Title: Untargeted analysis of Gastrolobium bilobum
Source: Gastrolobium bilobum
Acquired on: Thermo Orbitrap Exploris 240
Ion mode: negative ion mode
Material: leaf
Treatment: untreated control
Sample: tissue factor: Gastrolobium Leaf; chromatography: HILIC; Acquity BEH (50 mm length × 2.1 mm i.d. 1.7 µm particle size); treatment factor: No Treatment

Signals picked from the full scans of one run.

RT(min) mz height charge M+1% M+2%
2.12 129.0193 8.9e4 - - -
2.12 365.0214 7.4e4 - - -
2.12 289.0400 6.5e4 - - -
2.12 391.8713 6.4e4 - - -
2.13 273.9787 1.4e5 - - -
2.13 227.0568 9.0e4 - - -
2.13 100.9335 5.6e4 - - -
2.13 405.0652 1.3e5 - - -
2.13 217.9919 1.1e5 - - -
2.13 231.9166 7.4e4 - - -
2.13 80.0016 5.1e4 - - -
2.13 258.0708 4.3e4 - - -
2.13 175.0473 3.5e5 - - -
2.13 331.9842 3.3e5 - - -
2.13 243.0346 1.7e5 - - -
2.13 311.0224 9.8e4 - - -
2.13 231.9468 7.5e4 - - -
2.13 186.9341 7.3e4 - - -
2.13 175.9418 6.4e4 - - -
2.13 384.0869 5.6e4 - - -
2.13 209.0304 5.2e4 - - -
2.13 347.0596 2.0e5 - - -
2.13 188.9418 1.3e5 - - -
2.13 367.1106 1.1e5 - - -
2.13 362.8754 5.0e4 - - -
2.14 325.0777 1.3e5 - - -
2.14 317.0101 6.8e4 - - -
2.14 357.1038 6.0e4 - - -
2.14 143.9521 5.6e4 - - -
2.14 191.0473 9.5e4 - - -
2.14 329.0827 6.7e4 - - -
2.14 182.9803 6.1e4 - - -
2.14 267.9528 5.6e4 - - -
2.14 230.9411 4.5e4 - - -
2.14 285.0817 3.0e5 - - -
2.14 271.9742 3.0e5 1 14 -
2.14 383.0838 2.6e5 - - -
2.14 120.0316 2.0e5 - - -
2.14 216.0238 1.7e5 - - -
2.14 323.1097 1.7e5 - - -
2.14 353.0692 1.4e5 - - -
2.14 66.0098 1.0e5 - - -
2.14 230.9709 9.6e4 - - -
2.14 327.0934 5.3e4 - - -
2.14 251.0050 4.7e4 - - -
2.14 345.0917 2.7e5 1 16 -
2.14 267.0211 1.9e5 - - -
2.14 191.0672 1.3e5 - - -
2.14 287.0500 8.8e4 - - -
2.14 276.9763 6.5e4 - - -
2.14 473.1622 6.4e4 - - -
2.14 363.0243 5.6e4 - - -
2.14 461.1514 5.1e4 - - -
2.15 335.0084 1.1e5 - - -
2.15 413.0787 8.1e4 - - -
2.15 227.9370 4.6e4 - - -
2.15 182.9778 9.7e4 - - -
2.15 344.9643 4.8e4 - - -
2.15 68.9958 1.1e5 - - -
2.15 249.0147 4.6e4 - - -
2.15 290.9524 1.2e5 - - -
2.15 197.9632 9.7e4 - - -
2.15 379.0853 6.3e4 - - -
2.15 129.9758 5.8e4 - - -
2.15 250.0180 5.4e4 - - -
2.15 88.0040 4.5e4 - - -
2.16 146.9660 1.7e5 - - -
2.16 394.8909 6.1e4 - - -
2.16 290.9810 5.7e4 - - -
2.16 254.0518 3.7e5 - - -
2.16 248.9218 6.5e4 - - -
2.16 236.8305 5.7e4 - - -
2.17 305.0490 3.4e5 - - -
2.17 325.0776 2.7e5 - - -
2.17 338.1095 2.0e5 - - -
2.17 286.9739 1.6e5 - - -
2.17 360.0915 1.5e5 - - -
2.17 359.0448 1.3e5 - - -
2.17 369.0003 1.3e5 - - -
2.17 332.9855 8.6e4 - - -
2.17 168.0278 8.6e4 - - -
2.17 267.9527 8.5e4 - - -
2.17 102.0560 7.3e4 - - -
2.17 347.0182 7.2e4 - - -
2.17 302.0495 7.2e4 - - -
2.17 180.9812 6.9e4 - - -
2.17 422.9487 6.3e4 - - -
2.17 289.0169 6.1e4 - - -
2.17 233.9297 4.3e5 - - -
2.17 315.0811 3.6e5 - - -
2.17 390.8704 3.0e5 1 32 -
2.17 337.0632 2.6e5 - - -
2.17 188.9417 1.8e5 - - -
2.17 128.0353 1.7e5 - - -
2.17 115.0036 1.4e5 - - -
2.17 355.0459 1.4e5 - - -
2.17 245.9709 1.3e5 - - -
2.17 231.0233 1.3e5 - - -
2.17 227.9369 7.5e4 - - -
2.17 230.9125 6.5e4 - - -
2.17 174.0883 6.4e4 - - -
2.17 189.9403 6.2e4 - - -
2.17 175.0612 5.9e4 - - -
2.17 129.9364 5.0e4 - - -
2.17 214.0333 4.3e5 - - -
2.17 236.0152 4.0e5 - - -
2.17 147.0299 2.8e5 - - -
2.17 317.0104 1.3e5 - - -
2.17 231.9165 9.0e4 - - -
2.17 185.9474 8.1e4 - - -
2.17 381.9455 7.8e4 - - -
2.17 371.9898 6.5e4 - - -
2.17 357.1039 5.2e4 - - -
2.17 304.0027 1.5e5 - - -
2.17 237.0616 1.1e5 - - -
2.17 313.9583 1.0e5 - - -
2.17 324.0314 4.4e4 - - -
2.17 408.8806 4.4e4 - - -
2.18 105.0193 2.1e5 - - -
2.18 343.0458 1.8e5 - - -
2.18 135.0299 1.4e5 - - -
2.18 180.9731 1.4e5 - - -
2.18 285.0827 1.3e5 - - -
2.18 189.0404 7.3e4 - - -
2.18 192.0537 5.6e4 - - -
2.18 269.0878 1.0e5 - - -
2.18 155.8742 8.7e4 - - -
2.18 168.9894 7.1e4 - - -
2.18 194.9886 6.5e4 - - -
2.18 210.8840 5.9e4 - - -
2.18 288.9546 1.7e5 - - -
2.18 316.9479 1.4e5 - - -
2.18 182.9986 9.9e4 - - -
2.18 190.8425 7.7e4 - - -
2.18 157.8719 5.4e4 - - -
2.18 68.9959 1.4e5 - - -
2.19 326.9034 1.2e5 - - -
2.19 222.9836 1.1e5 - - -
2.19 102.9488 5.6e4 - - -
2.19 290.9711 5.5e4 - - -
2.19 395.0183 5.3e4 - - -
2.19 82.9719 5.1e4 - - -
2.19 405.1014 4.0e5 - - -
2.19 327.0310 2.4e5 - - -
2.19 98.9068 1.0e5 - - -
2.19 201.0017 8.4e4 - - -
2.19 332.0835 7.5e4 - - -
2.19 188.9332 5.1e4 - - -
2.19 249.0148 4.7e4 - - -
2.19 461.1512 9.6e4 - - -
2.19 305.0646 4.6e4 - - -
2.20 404.1047 1.5e5 - - -
2.20 116.9286 6.9e4 - - -
2.20 388.1180 5.7e4 - - -
2.20 379.0848 5.2e4 - - -
2.20 79.0176 5.1e4 - - -
2.20 226.8011 4.9e4 - - -
2.20 248.9604 1.9e5 - - -
2.20 171.0064 1.4e5 - - -
2.20 377.0856 8.7e4 - - -
2.20 455.1017 8.3e4 - - -
2.20 406.1049 7.1e4 - - -
2.20 129.9758 9.1e4 - - -
2.20 227.0551 6.9e4 - - -
2.21 469.1174 8.0e4 - - -
2.21 547.1878 6.8e4 - - -
2.21 355.1247 5.7e4 - - -
2.21 391.1014 5.1e4 - - -
2.21 401.1301 1.6e5 - - -
2.21 418.1203 1.0e5 - - -
2.21 394.8908 1.2e5 - - -
2.21 182.9992 1.0e5 - - -
2.21 226.9964 9.0e4 - - -
2.21 142.8967 4.5e4 - - -
2.21 180.8997 5.9e4 - - -
2.21 212.8819 4.5e4 - - -
2.22 429.9690 4.5e4 - - -
2.22 68.9959 1.0e5 - - -
2.22 100.9050 5.7e4 - - -
2.22 247.9600 5.0e4 - - -
2.22 158.0459 4.3e4 - - -
2.22 330.0444 2.1e5 - - -
2.22 159.8868 5.0e4 - - -
2.22 227.0597 7.6e4 - - -
2.22 260.9163 5.7e4 - - -
2.23 317.0548 4.0e5 - - -
2.23 243.0180 7.5e4 - - -
2.23 228.9793 5.3e4 - - -
2.23 250.0181 4.7e4 - - -
2.23 406.1203 1.6e5 - - -
2.23 389.1301 1.3e5 - - -
2.23 535.1877 7.8e4 - - -
2.23 457.1176 7.7e4 - - -
2.23 197.9632 1.8e5 - - -
2.23 258.9159 1.6e5 - - -
2.23 379.1013 1.2e5 - - -
2.23 343.1246 8.8e4 - - -
2.23 229.0094 7.3e4 - - -
2.23 396.8909 5.3e4 - - -
2.23 146.9660 3.9e5 - - -
2.23 240.8709 4.9e4 - - -
2.23 96.0203 4.6e4 - - -
2.23 182.9779 1.1e5 - - -
2.23 191.0446 7.9e4 - - -
2.23 328.9039 5.7e4 - - -
2.23 182.9748 5.1e4 - - -
2.24 217.9918 1.0e5 - - -
2.24 188.9416 1.6e5 - - -
2.24 403.0471 1.0e5 - - -
2.24 366.9972 7.9e4 - - -
2.24 186.9341 7.8e4 - - -
2.25 365.0490 3.2e5 - - -
2.25 335.0598 2.8e5 1 14 -
2.25 233.9362 2.5e5 - - -
2.25 330.0678 2.0e5 - - -
2.25 306.0767 1.7e5 - - -
2.25 401.0939 1.6e5 - - -
2.25 387.0310 1.6e5 - - -
2.25 147.0299 1.6e5 - - -
2.25 115.0037 1.3e5 - - -
2.25 381.0651 8.0e4 - - -
2.25 255.0551 7.4e4 - - -
2.25 267.9529 7.1e4 - - -
2.25 230.9408 4.9e4 - - -
2.25 361.9950 4.3e4 - - -
2.25 221.9028 4.3e4 - - -
2.25 96.9696 4.8e5 - - -
2.25 325.0777 3.5e5 1 15 -
2.25 390.8704 3.3e5 1 33 -
2.25 331.9842 2.9e5 1 20 -
2.25 459.1357 1.4e5 - - -
2.25 408.8809 7.4e4 - - -
2.25 305.0490 4.2e5 1 16 -
2.25 175.0611 5.3e4 - - -
2.25 355.0458 1.7e5 - - -
2.25 264.8819 7.2e4 - - -
2.25 254.9264 5.4e4 - - -
2.26 248.9218 1.9e5 - - -
2.26 68.9958 1.1e5 - - -
2.26 332.8696 5.6e4 - - -
2.26 189.9403 5.4e4 - - -
2.26 66.0097 1.1e5 - - -
2.26 401.1300 6.3e4 - - -
2.26 175.9419 6.0e4 - - -
2.26 305.8851 7.1e4 - - -
2.26 164.9570 2.2e5 - - -
2.26 252.9733 6.3e4 - - -
2.26 143.9520 5.3e4 - - -
2.27 233.9297 3.7e5 - - -
2.27 273.9422 2.1e5 - - -
2.27 336.8873 1.6e5 - - -
2.27 230.9126 1.5e5 - - -
2.27 284.9162 1.4e5 - - -
2.27 135.0185 1.2e5 - - -
2.27 203.9367 7.0e4 - - -
2.27 316.8533 6.3e4 - - -
2.27 317.0102 3.9e5 - - -
2.27 249.9422 1.2e5 - - -
2.27 434.8641 1.1e5 - - -
2.27 135.0299 8.7e4 - - -
2.27 227.0551 7.8e4 - - -
2.27 68.9959 7.2e4 - - -
2.27 246.9879 4.6e4 - - -
2.27 196.9761 1.3e5 - - -
2.27 532.8410 1.0e5 - - -
2.27 314.9055 5.0e5 - - -
2.27 207.0146 1.7e5 - - -
2.27 460.9466 1.2e5 - - -
2.27 238.8978 1.2e5 - - -
2.27 78.9590 1.1e5 - - -
2.27 166.9751 6.5e4 - - -
2.27 235.9031 5.7e4 - - -
2.27 129.0193 5.0e4 - - -
2.27 79.0176 4.6e4 - - -
2.28 387.8459 1.5e5 - - -
2.28 684.7833 6.7e4 - - -
2.28 170.9770 4.4e4 - - -
2.28 196.8947 3.1e5 - - -
2.28 132.0303 7.0e4 - - -
2.28 178.9402 6.7e4 - - -
2.28 586.8078 6.0e4 - - -
2.28 142.9751 5.2e5 - - -
2.28 488.8773 3.3e5 - - -
2.28 196.9507 2.3e5 - - -
2.28 230.7663 9.1e4 - - -
2.28 586.8538 9.0e4 - - -
2.28 608.8358 7.8e4 - - -
2.28 328.9680 7.6e4 - - -
2.28 98.9738 5.5e4 - - -
2.28 291.0374 4.5e4 - - -
2.29 289.8691 2.0e5 - - -
2.29 387.0101 1.4e5 - - -
2.29 512.8226 6.0e4 - - -
2.29 392.9048 5.7e4 - - -
2.29 234.7614 1.2e5 - - -
2.29 226.8012 7.6e4 - - -
2.29 446.8203 6.5e4 - - -
2.29 706.8119 6.1e4 - - -
2.29 158.9255 6.0e4 - - -
2.29 243.8638 5.6e4 - - -
2.29 510.8592 2.1e5 - - -
2.29 236.7590 5.4e4 - - -
2.29 193.9078 4.7e4 - - -
2.29 335.8746 2.5e5 - - -
2.29 283.9030 1.0e5 - - -
2.29 155.8741 9.8e4 - - -
2.29 646.7876 5.7e4 - - -
2.30 602.7758 4.3e4 - - -
2.30 260.9593 3.6e5 - - -
2.30 263.0174 1.3e5 - - -
2.30 542.7968 1.1e5 - - -
2.30 254.9134 7.3e4 - - -
2.30 630.8174 7.3e4 - - -
2.30 198.9179 6.9e4 - - -
2.30 635.7954 6.8e4 - - -
2.30 68.9955 6.2e4 - - -
2.30 444.8196 1.8e5 - - -
2.30 126.9050 8.9e4 - - -
2.30 597.7982 5.7e4 - - -
2.30 216.9284 2.9e5 - - -
2.30 434.8646 1.0e5 - - -
2.30 200.9863 8.2e4 - - -
2.30 564.7785 7.2e4 - - -
2.30 305.8850 7.1e4 - - -
2.30 157.8719 6.4e4 - - -
2.30 229.0092 6.1e4 - - -
2.30 663.7546 5.4e4 - - -
2.31 93.0079 5.3e5 - - -
2.31 159.9653 1.5e5 - - -
2.31 346.8427 1.3e5 - - -
2.31 227.0600 8.1e4 - - -
2.31 344.9787 5.6e4 - - -
2.31 273.9422 1.7e5 - - -
2.31 336.8875 1.5e5 - - -
2.31 468.8013 5.5e4 - - -
2.31 267.0358 4.7e4 - - -
2.31 233.9297 3.6e5 - - -
2.31 165.0404 2.4e5 - - -
2.31 227.9368 1.8e5 - - -
2.31 173.0091 1.4e5 - - -
2.31 294.8713 1.3e5 - - -
2.31 138.8602 1.2e5 - - -
2.31 186.9342 9.7e4 - - -
2.31 185.9474 9.2e4 - - -
2.31 252.9732 5.2e4 - - -
2.31 360.8810 4.9e4 - - -
2.31 182.9991 9.5e4 - - -
2.31 143.9520 8.9e4 - - -
2.31 376.0556 8.3e4 - - -
2.31 466.8015 6.8e4 - - -
2.31 157.9314 6.8e4 - - -
2.31 332.9857 6.4e4 - - -
2.31 146.0347 6.4e4 - - -
2.31 236.8305 5.6e4 - - -
2.32 363.8761 1.4e5 - - -
2.32 68.9959 1.1e5 - - -
2.32 368.8244 6.6e4 - - -
2.32 203.9367 6.5e4 - - -
2.32 175.9418 6.0e4 - - -
2.32 325.0777 2.3e5 - - -
2.32 188.9415 1.9e5 - - -
2.32 267.9528 9.3e4 - - -
2.32 348.8431 5.9e4 - - -
2.32 189.9403 5.5e4 - - -
2.32 192.0231 1.7e5 - - -
2.32 355.0459 1.1e5 - - -
2.32 284.9159 9.6e4 - - -
2.32 128.9596 5.5e4 - - -
2.32 195.0510 5.4e5 1 10 -
2.32 362.8754 3.9e5 - - -
2.32 248.9218 1.0e5 - - -
2.32 264.8819 9.6e4 - - -
2.32 408.8807 6.1e4 - - -
2.32 246.9878 5.3e4 - - -
2.33 254.0518 4.4e5 1 13 -
2.33 375.0521 4.0e5 - - -
2.33 305.0491 2.1e5 - - -
2.33 66.0098 1.3e5 - - -
2.33 204.0231 9.9e4 - - -
2.33 383.1196 1.8e5 - - -
2.33 299.9192 1.3e5 - - -
2.33 182.9987 9.7e4 - - -
2.33 96.0203 4.9e4 - - -
2.33 296.8717 6.5e4 - - -
2.33 245.9759 4.6e4 - - -
2.34 254.0154 7.0e4 - - -
2.34 199.0069 4.4e4 - - -
2.34 173.1045 1.8e5 - - -
2.34 316.8533 7.7e4 - - -
2.34 276.0337 5.2e4 - - -
2.34 318.8539 4.7e4 - - -
2.34 288.9546 4.5e4 - - -
2.34 242.8999 6.7e4 - - -
2.35 290.9523 5.0e4 - - -
2.35 68.9959 1.0e5 - - -
2.35 332.8694 5.9e4 - - -
2.35 259.0436 5.2e4 - - -
2.35 68.9959 1.1e5 - - -
2.35 227.0558 7.0e4 - - -
2.35 200.8903 5.8e4 - - -
